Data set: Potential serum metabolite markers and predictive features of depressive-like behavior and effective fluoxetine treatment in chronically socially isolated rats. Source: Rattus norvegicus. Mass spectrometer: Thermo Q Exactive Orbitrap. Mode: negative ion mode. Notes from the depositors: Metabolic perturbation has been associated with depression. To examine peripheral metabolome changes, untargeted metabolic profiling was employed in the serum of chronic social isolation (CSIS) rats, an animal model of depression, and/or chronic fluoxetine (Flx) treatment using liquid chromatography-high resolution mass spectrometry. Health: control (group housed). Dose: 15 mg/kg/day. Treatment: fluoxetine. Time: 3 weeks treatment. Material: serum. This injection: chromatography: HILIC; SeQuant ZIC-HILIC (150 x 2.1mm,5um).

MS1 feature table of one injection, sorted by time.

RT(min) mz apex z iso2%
7.55 71.0139 1.4e5 - -
7.55 178.8161 1.3e5 - -
7.55 411.1269 4.4e4 - -
7.61 250.7388 3.8e5 - -
7.61 287.7051 2.9e5 - -
7.61 294.0652 2.5e5 - -
7.61 252.7365 2.5e5 - -
7.61 338.0879 1.3e5 - -
7.61 162.0418 7.9e4 - -
7.61 786.5291 7.2e4 - -
7.61 254.7341 5.3e4 - -
7.61 288.6195 5.3e4 - -
7.61 275.7596 5.2e4 - -
7.61 199.8242 4.9e4 - -
7.61 435.2519 4.6e4 - -
7.61 203.8203 2.4e4 - -
7.61 140.0000 1.8e4 - -
7.66 258.9820 4.3e5 1 95
7.66 433.2358 3.9e5 1 -
7.66 220.7671 3.5e5 - -
7.66 537.1616 3.1e5 1 104
7.66 78.9166 2.2e5 - -
7.66 392.0204 2.1e5 1 -
7.66 390.0226 1.7e5 - -
7.66 226.7613 1.6e5 - -
7.66 304.6800 1.6e5 - -
7.66 286.9769 1.4e5 - -
7.66 186.9441 1.3e5 - -
7.66 178.8449 1.1e5 - -
7.66 184.9461 1.1e5 - -
7.66 228.9718 1.0e5 - -
7.66 161.0101 1.0e5 - -
7.66 376.6049 9.3e4 - -
7.66 303.7860 9.0e4 - -
7.66 201.8224 7.9e4 - -
7.66 277.7576 7.3e4 - -
7.66 267.8502 6.7e4 - -
7.66 78.9156 6.7e4 - -
7.66 126.0321 6.6e4 - -
7.66 265.8520 6.4e4 - -
